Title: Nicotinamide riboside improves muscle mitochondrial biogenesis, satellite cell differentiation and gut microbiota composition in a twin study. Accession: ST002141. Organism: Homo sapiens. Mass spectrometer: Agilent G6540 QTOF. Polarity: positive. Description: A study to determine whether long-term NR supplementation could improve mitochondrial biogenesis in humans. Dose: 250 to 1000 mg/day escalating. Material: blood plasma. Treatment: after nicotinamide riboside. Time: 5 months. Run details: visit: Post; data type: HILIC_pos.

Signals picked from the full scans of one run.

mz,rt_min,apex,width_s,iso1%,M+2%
659.507,3.99,4.2e2,6,-,-
327.202,3.99,4.0e2,9,-,-
206.191,3.99,3.8e2,4,-,-
194.148,3.99,3.6e2,5,-,-
183.111,3.99,3.3e2,6,-,-
283.176,4.00,7.5e2,10,-,-
538.539,4.00,5.5e2,31,-,-
218.078,4.00,5.3e2,6,-,-
746.561,4.00,3.8e2,10,-,-
213.149,4.00,3.3e2,6,-,-
237.233,4.01,7.5e2,28,-,-
364.144,4.01,6.1e2,15,-,-
665.460,4.01,5.7e2,26,-,-
138.055,4.01,3.5e2,7,-,-
243.206,4.02,7.4e2,8,-,-
171.148,4.02,7.1e2,9,-,-
127.085,4.02,6.7e2,11,-,-
208.168,4.02,5.7e2,11,-,-
344.227,4.02,5.4e2,13,-,-
150.127,4.02,4.2e2,16,-,-
440.380,4.03,6.6e2,5,-,-
346.132,4.03,5.6e2,21,-,-
923.012,4.03,4.8e2,31,-,-
223.217,4.03,4.7e2,13,-,-
225.160,4.03,4.3e2,4,-,-
157.133,4.04,6.9e2,11,-,-
432.282,4.04,4.5e2,10,-,-
422.350,4.05,6.6e2,10,-,-
585.476,4.05,5.1e2,38,-,-
262.253,4.05,4.9e2,12,-,-
172.098,4.05,4.4e2,4,-,-
268.157,4.05,4.0e2,7,-,-
352.317,4.05,3.6e2,5,-,-
240.198,4.05,3.5e2,10,-,-
195.148,4.06,5.5e2,12,-,-
59.060,4.06,5.0e2,7,-,-
372.347,4.06,4.1e2,10,-,-
107.071,4.06,3.4e2,13,-,-
267.225,4.06,3.3e2,5,-,-
378.327,4.07,5.9e2,7,-,-
288.228,4.07,5.5e2,9,-,-
101.059,4.07,4.6e2,7,-,-
147.984,4.08,7.8e2,21,-,-
224.177,4.08,5.4e2,10,-,-
343.295,4.08,4.3e2,10,-,-
214.252,4.08,4.0e2,4,-,-
369.350,4.08,3.6e2,6,-,-
198.160,4.09,6.4e2,9,-,-
251.152,4.09,5.0e2,4,-,-
388.254,4.09,4.8e2,23,-,-
169.132,4.09,4.8e2,10,-,-
280.239,4.09,4.8e2,6,-,-
184.144,4.09,4.7e2,18,-,-
381.336,4.09,4.6e2,2,-,-
383.396,4.10,5.3e2,9,-,-
294.174,4.10,5.2e2,4,-,-
672.525,4.10,4.8e2,24,-,-
223.153,4.10,4.7e2,12,-,-
277.200,4.10,4.1e2,5,-,-
354.338,4.10,3.7e2,6,-,-
364.139,4.11,6.8e2,6,-,-
222.113,4.11,5.5e2,24,-,-
472.370,4.11,4.3e2,7,-,-
218.077,4.11,3.5e2,5,-,-
128.071,4.11,3.4e2,6,-,-
279.158,4.12,4.6e2,12,-,-
334.310,4.13,4.1e2,5,-,-
283.173,4.13,3.7e2,7,-,-
136.050,4.13,3.5e2,10,-,-
309.295,4.13,3.5e2,8,-,-
457.160,4.13,3.4e2,9,-,-
312.359,4.14,7.5e2,15,-,-
392.246,4.14,5.4e2,23,-,-
62.929,4.14,5.0e2,35,-,-
267.224,4.14,4.6e2,5,-,-
208.133,4.14,4.5e2,14,-,-
238.190,4.14,4.0e2,4,-,-
382.377,4.15,7.3e2,5,-,-
312.362,4.15,6.0e2,28,-,-
122.056,4.15,5.5e2,4,-,-
132.066,4.15,4.7e2,24,-,-
250.177,4.15,3.9e2,6,-,-
222.110,4.15,3.7e2,7,-,-
226.180,4.16,6.8e2,6,-,-
309.227,4.16,6.5e2,13,-,-
89.060,4.16,5.2e2,7,-,-
659.511,4.16,5.2e2,13,-,-
429.336,4.16,4.5e2,5,-,-
243.205,4.16,4.5e2,8,-,-
347.315,4.18,6.4e2,18,-,-
364.305,4.18,6.2e2,6,-,-
209.138,4.18,5.1e2,4,-,-
211.173,4.18,3.8e2,4,-,-
243.135,4.19,7.2e2,29,-,-
266.106,4.19,6.9e2,18,-,-
111.091,4.19,6.7e2,8,-,-
79.990,4.19,5.3e2,6,-,-
166.123,4.19,5.0e2,7,-,-
330.095,4.19,4.4e2,11,-,-
391.340,4.20,7.0e2,25,-,-
131.162,4.20,5.8e2,7,-,-
385.345,4.20,5.0e2,7,-,-
176.143,4.20,3.6e2,11,-,-
484.386,4.20,3.5e2,6,-,-
566.569,4.20,3.4e2,17,-,-
702.536,4.21,7.1e2,13,-,-
223.156,4.21,4.7e2,6,-,-
266.173,4.21,3.8e2,8,-,-
155.117,4.22,6.5e2,16,-,-
288.088,4.22,5.5e2,23,-,-
275.095,4.22,4.0e2,10,-,-
406.326,4.22,3.8e2,7,-,-
139.050,4.23,6.0e2,9,-,-
74.096,4.23,5.6e2,28,-,-
174.125,4.23,5.2e2,9,-,-
303.138,4.23,3.6e2,7,-,-
308.117,4.23,3.5e2,2,-,-
378.328,4.24,4.9e2,4,-,-
114.091,4.24,4.9e2,19,-,-
280.241,4.24,3.9e2,5,-,-
352.218,4.24,3.8e2,5,-,-
133.077,4.25,5.6e2,14,-,-
601.474,4.25,4.1e2,9,-,-
410.349,4.25,3.5e2,6,-,-
138.057,4.25,3.3e2,12,-,-
213.141,4.26,6.5e2,6,-,-
528.430,4.26,4.5e2,13,-,-
454.371,4.26,4.3e2,6,-,-
281.193,4.26,4.0e2,5,-,-
315.087,4.26,3.8e2,13,-,-
338.145,4.26,3.6e2,12,-,-
211.143,4.27,5.3e2,4,-,-
302.307,4.27,3.9e2,4,-,-
786.595,4.27,3.5e2,10,-,-
372.270,4.27,3.4e2,5,-,-
282.277,4.28,6.6e2,18,-,-
141.101,4.28,5.6e2,6,-,-
148.112,4.28,5.1e2,6,-,-
388.253,4.28,5.1e2,7,-,-
111.091,4.28,4.8e2,2,-,-
172.097,4.28,4.6e2,13,-,-
104.071,4.28,4.4e2,9,-,-
746.554,4.28,3.7e2,7,-,-
196.147,4.28,3.5e2,9,-,-
288.251,4.28,3.3e2,4,-,-
170.129,4.29,4.8e2,13,-,-
158.963,4.29,4.5e2,11,-,-
153.140,4.29,3.6e2,5,-,-
680.509,4.29,3.4e2,5,-,-
236.940,4.30,6.7e2,5,-,-
363.309,4.30,6.1e2,37,-,-
385.351,4.30,3.9e2,5,-,-
716.550,4.30,3.4e2,4,-,-
223.155,4.31,5.4e2,3,-,-
208.136,4.31,4.7e2,6,-,-
285.296,4.31,4.5e2,12,-,-
350.290,4.31,4.1e2,6,-,-
330.096,4.31,3.8e2,5,-,-
453.398,4.32,7.2e2,31,-,-
110.061,4.32,5.4e2,5,-,-
237.234,4.32,5.4e2,20,-,-
128.117,4.32,4.5e2,27,-,-
155.082,4.32,3.7e2,7,-,-
208.131,4.32,3.4e2,6,-,-
262.252,4.33,3.3e2,5,-,-
408.179,4.34,6.1e2,14,-,-
210.163,4.34,5.4e2,5,-,-
300.290,4.34,4.4e2,13,-,-
364.141,4.34,4.4e2,20,-,-
369.348,4.34,4.1e2,6,-,-
158.154,4.35,4.8e2,29,-,-
392.286,4.37,7.7e2,37,-,-
256.174,4.37,7.2e2,16,-,-
435.322,4.37,5.6e2,5,-,-
213.196,4.37,4.8e2,12,-,-
279.155,4.37,4.6e2,6,-,-
179.126,4.37,3.8e2,4,-,-
310.223,4.37,3.8e2,7,-,-
200.165,4.37,3.7e2,7,-,-
302.307,4.37,3.6e2,4,-,-
372.275,4.37,3.4e2,9,-,-
358.095,4.38,5.7e2,7,-,-
344.228,4.38,4.7e2,9,-,-
212.174,4.38,3.9e2,6,-,-
235.001,4.38,3.8e2,4,-,-
303.135,4.38,3.4e2,4,-,-
147.983,4.39,5.4e2,16,-,-
172.134,4.39,4.2e2,10,-,-
325.199,4.39,3.8e2,10,-,-
128.081,4.40,5.5e2,18,-,-
128.071,4.40,4.2e2,6,-,-
186.124,4.40,4.1e2,7,-,-
365.344,4.40,3.9e2,4,-,-
513.416,4.41,6.6e2,13,-,-
141.066,4.41,5.0e2,5,-,-
181.132,4.41,4.7e2,12,-,-
388.254,4.41,3.9e2,4,-,-
114.091,4.41,3.9e2,4,-,-
153.137,4.41,3.7e2,4,-,-
312.325,4.42,6.9e2,24,-,-
